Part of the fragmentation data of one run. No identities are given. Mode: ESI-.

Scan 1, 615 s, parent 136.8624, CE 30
65.013 ... 52; 66.008 ... 75; 93.020 ... 57; 93.033 ... 57; 99.925 ... 378; 109.051 ... 112; 136.862 ... 1000

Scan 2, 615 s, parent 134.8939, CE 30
99.925 ... 30; 134.894 ... 1000

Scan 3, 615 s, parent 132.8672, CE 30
68.995 ... 835; 112.985 ... 282; 115.920 ... 198; 132.867 ... 1000

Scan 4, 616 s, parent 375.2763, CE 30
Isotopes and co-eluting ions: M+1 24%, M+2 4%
52.026 ... 552; 56.908 ... 635; 164.013 ... 768; 165.092 ... 1000; 240.919 ... 740; 290.823 ... 835; 311.301 ... 800

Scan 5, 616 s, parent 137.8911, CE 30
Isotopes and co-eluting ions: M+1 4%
53.995 ... 27; 96.959 ... 245; 108.021 ... 177; 137.891 ... 1000

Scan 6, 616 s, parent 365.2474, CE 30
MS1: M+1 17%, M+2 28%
53.948 ... 646; 153.870 ... 678; 165.095 ... 1000; 239.923 ... 893

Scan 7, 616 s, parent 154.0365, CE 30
66.008 ... 87; 68.994 ... 52; 85.003 ... 642; 87.999 ... 583; 127.025 ... 1000

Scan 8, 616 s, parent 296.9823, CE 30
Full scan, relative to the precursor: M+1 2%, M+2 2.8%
61.032 ... 74; 68.994 ... 490; 90.023 ... 83; 112.985 ... 1000; 124.104 ... 88; 165.038 ... 112; 165.096 ... 149; 166.895 ... 104; 220.892 ... 115; 256.292 ... 118

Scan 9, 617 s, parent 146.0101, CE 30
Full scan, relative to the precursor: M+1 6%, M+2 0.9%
61.987 ... 1000; 146.010 ... 65

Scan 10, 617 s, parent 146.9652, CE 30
61.987 ... 1000

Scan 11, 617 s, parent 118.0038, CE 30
66.009 ... 1000; 100.925 ... 146; 118.004 ... 165

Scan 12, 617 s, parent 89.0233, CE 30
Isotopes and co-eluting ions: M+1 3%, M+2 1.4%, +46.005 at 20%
65.984 ... 39; 77.472 ... 42; 85.148 ... 42; 89.023 ... 1000

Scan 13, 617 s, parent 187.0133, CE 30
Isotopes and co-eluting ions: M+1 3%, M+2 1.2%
50.008 ... 413; 66.009 ... 670; 125.096 ... 998; 148.000 ... 567; 165.092 ... 1000

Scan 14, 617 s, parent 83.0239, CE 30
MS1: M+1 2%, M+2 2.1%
56.893 ... 20; 66.958 ... 131; 83.024 ... 1000

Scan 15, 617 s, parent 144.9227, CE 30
80.995 ... 911; 83.049 ... 53; 92.921 ... 47; 115.920 ... 1000; 116.920 ... 82; 123.940 ... 48; 139.114 ... 46

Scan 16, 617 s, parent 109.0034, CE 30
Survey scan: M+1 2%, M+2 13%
50.881 ... 177; 51.642 ... 165; 72.856 ... 178; 81.992 ... 1000; 92.624 ... 334; 92.630 ... 892

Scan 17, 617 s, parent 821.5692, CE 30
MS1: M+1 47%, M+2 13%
61.987 ... 1000; 165.039 ... 50; 281.248 ... 164; 291.150 ... 50; 388.312 ... 51; 465.483 ... 54; 585.287 ... 52; 660.387 ... 80; 700.074 ... 60; 787.539 ... 70

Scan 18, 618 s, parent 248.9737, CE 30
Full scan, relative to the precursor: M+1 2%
118.070 ... 109; 157.915 ... 107; 165.062 ... 120; 165.093 ... 234; 248.975 ... 1000

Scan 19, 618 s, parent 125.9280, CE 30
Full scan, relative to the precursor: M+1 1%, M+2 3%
73.921 ... 26; 74.042 ... 27; 91.028 ... 24; 96.979 ... 23; 105.042 ... 24; 125.928 ... 1000

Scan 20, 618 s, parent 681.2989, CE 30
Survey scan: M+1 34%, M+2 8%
78.958 ... 981; 87.040 ... 558; 94.044 ... 437; 111.876 ... 479; 165.094 ... 1000; 312.828 ... 583; 588.847 ... 537; 644.247 ... 628; 660.364 ... 641

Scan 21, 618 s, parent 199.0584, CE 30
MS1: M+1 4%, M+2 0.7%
61.987 ... 1000; 165.089 ... 44

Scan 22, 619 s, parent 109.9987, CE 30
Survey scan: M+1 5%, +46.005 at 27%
57.864 ... 37; 64.688 ... 38; 90.697 ... 45; 100.045 ... 62; 109.999 ... 1000

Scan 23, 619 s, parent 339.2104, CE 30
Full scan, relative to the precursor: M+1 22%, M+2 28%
61.987 ... 467; 75.003 ... 415; 82.976 ... 542; 150.997 ... 495; 152.845 ... 472; 165.090 ... 1000; 165.120 ... 544; 165.144 ... 514

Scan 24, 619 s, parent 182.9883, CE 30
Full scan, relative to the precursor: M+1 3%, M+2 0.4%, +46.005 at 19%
68.995 ... 614; 112.985 ... 1000

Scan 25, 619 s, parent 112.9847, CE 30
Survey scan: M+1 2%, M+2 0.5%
68.995 ... 1000

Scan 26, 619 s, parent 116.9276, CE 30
66.009 ... 67; 73.028 ... 9; 90.009 ... 19; 99.925 ... 260; 100.925 ... 22; 116.928 ... 1000

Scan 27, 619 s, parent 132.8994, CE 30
68.995 ... 1000; 112.985 ... 299; 115.920 ... 276; 132.899 ... 725

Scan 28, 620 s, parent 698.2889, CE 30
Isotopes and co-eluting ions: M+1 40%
61.987 ... 1000; 165.087 ... 58; 165.118 ... 47; 177.992 ... 37; 264.830 ... 40; 352.803 ... 44; 408.829 ... 53; 468.539 ... 46; 542.929 ... 43; 660.341 ... 80

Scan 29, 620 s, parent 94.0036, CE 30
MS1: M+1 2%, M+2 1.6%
53.250 ... 363; 73.470 ... 391; 74.881 ... 439; 94.004 ... 1000

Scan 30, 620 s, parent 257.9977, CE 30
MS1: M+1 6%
165.088 ... 221; 237.992 ... 1000; 239.164 ... 198; 257.999 ... 287

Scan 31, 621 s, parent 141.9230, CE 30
99.925 ... 1000; 100.925 ... 69; 109.933 ... 97; 141.923 ... 40

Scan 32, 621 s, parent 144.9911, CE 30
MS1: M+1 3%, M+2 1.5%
62.987 ... 63; 80.995 ... 982; 89.880 ... 50; 90.009 ... 39; 97.119 ... 40; 115.920 ... 1000; 118.015 ... 86; 141.869 ... 42; 144.991 ... 86

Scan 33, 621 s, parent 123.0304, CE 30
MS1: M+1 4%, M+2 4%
55.064 ... 90; 59.864 ... 75; 63.532 ... 75; 63.871 ... 85; 77.673 ... 98; 94.056 ... 86; 96.019 ... 1000

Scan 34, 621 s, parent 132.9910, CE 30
68.995 ... 1000; 112.985 ... 301; 115.920 ... 256

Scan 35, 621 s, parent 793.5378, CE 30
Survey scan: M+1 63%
57.053 ... 30; 61.987 ... 1000; 79.083 ... 31; 165.093 ... 53; 165.140 ... 33; 339.241 ... 31; 432.094 ... 64

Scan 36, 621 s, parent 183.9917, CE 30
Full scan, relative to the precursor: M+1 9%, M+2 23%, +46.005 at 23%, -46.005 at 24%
68.995 ... 943; 69.998 ... 254; 90.009 ... 377; 99.921 ... 55; 100.089 ... 59; 112.985 ... 1000; 113.988 ... 910; 114.989 ... 70; 157.027 ... 61; 165.089 ... 147

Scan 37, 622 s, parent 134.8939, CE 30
99.925 ... 25; 134.894 ... 1000

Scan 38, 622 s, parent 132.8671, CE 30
68.995 ... 835; 106.040 ... 27; 112.985 ... 282; 115.920 ... 224; 132.867 ... 1000

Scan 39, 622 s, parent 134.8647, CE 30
99.925 ... 378; 134.865 ... 1000

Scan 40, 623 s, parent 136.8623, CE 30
65.013 ... 118; 66.008 ... 103; 99.925 ... 369; 136.862 ... 1000

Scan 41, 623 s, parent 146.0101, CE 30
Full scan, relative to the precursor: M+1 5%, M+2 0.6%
61.987 ... 1000; 146.010 ... 68

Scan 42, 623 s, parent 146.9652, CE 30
61.987 ... 1000

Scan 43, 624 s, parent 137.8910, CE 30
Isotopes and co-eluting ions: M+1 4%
50.997 ... 29; 77.964 ... 82; 80.964 ... 52; 96.959 ... 426; 108.021 ... 98; 137.891 ... 1000

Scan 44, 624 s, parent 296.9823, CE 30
68.994 ... 698; 112.985 ... 1000; 120.149 ... 85; 165.044 ... 95; 165.090 ... 323; 258.919 ... 90

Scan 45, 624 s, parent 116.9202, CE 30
66.009 ... 195; 90.009 ... 63; 99.925 ... 1000; 100.925 ... 86

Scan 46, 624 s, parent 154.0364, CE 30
85.003 ... 643; 87.999 ... 600; 127.025 ... 1000; 154.037 ... 104

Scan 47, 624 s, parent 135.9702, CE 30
65.013 ... 392; 65.997 ... 117; 66.008 ... 324; 80.964 ... 135; 93.020 ... 425; 99.925 ... 325; 100.925 ... 155; 109.051 ... 94; 117.131 ... 77; 135.970 ... 1000

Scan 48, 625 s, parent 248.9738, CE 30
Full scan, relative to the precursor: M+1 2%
62.996 ... 71; 71.932 ... 62; 153.924 ... 71; 165.087 ... 149; 165.138 ... 68; 168.206 ... 72; 182.071 ... 82; 248.974 ... 1000

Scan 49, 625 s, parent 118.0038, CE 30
66.009 ... 1000; 100.925 ... 149; 118.004 ... 207

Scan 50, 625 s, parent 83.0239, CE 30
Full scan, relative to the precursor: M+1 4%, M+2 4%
63.164 ... 28; 66.958 ... 63; 83.024 ... 1000

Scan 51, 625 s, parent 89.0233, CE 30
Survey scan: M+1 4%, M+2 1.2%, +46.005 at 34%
52.208 ... 56; 55.653 ... 50; 71.385 ... 52; 75.187 ... 48; 75.678 ... 51; 78.279 ... 58; 89.023 ... 1000

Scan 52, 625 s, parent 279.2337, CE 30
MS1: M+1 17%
54.026 ... 14; 103.070 ... 20; 165.089 ... 29; 199.942 ... 19; 279.234 ... 1000

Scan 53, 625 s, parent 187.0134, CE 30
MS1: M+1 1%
89.864 ... 539; 125.097 ... 676; 165.041 ... 842; 165.093 ... 1000; 165.139 ... 660

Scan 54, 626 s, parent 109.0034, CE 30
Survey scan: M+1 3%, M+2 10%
50.516 ... 307; 50.950 ... 292; 68.823 ... 453; 81.992 ... 1000

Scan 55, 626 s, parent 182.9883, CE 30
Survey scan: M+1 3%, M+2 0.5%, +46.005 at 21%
68.995 ... 580; 112.985 ... 1000

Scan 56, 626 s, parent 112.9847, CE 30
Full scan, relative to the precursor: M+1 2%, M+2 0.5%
68.995 ... 1000

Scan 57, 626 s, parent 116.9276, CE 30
66.009 ... 81; 73.028 ... 9; 90.009 ... 22; 99.925 ... 261; 100.925 ... 26; 116.928 ... 1000

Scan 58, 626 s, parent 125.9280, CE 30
75.042 ... 15; 125.928 ... 1000

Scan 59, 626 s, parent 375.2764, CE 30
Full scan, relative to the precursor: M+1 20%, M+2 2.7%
99.918 ... 491; 109.061 ... 550; 165.092 ... 1000; 279.235 ... 925; 362.337 ... 640

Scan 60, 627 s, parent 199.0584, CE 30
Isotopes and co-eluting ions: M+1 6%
61.987 ... 1000

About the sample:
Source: Homo sapiens
Acquired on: Thermo Q Exactive Orbitrap
Run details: strain: 5637 bladder cancer cell line; time: 24 h; method: negative mode, reversed phase; material: cultured cells; chromatography: Reversed phase; Acquity UPLC HSS T3 (150 x 2.1mm,1.8um); treatment: Hypoxia plus glucose restriction
Study: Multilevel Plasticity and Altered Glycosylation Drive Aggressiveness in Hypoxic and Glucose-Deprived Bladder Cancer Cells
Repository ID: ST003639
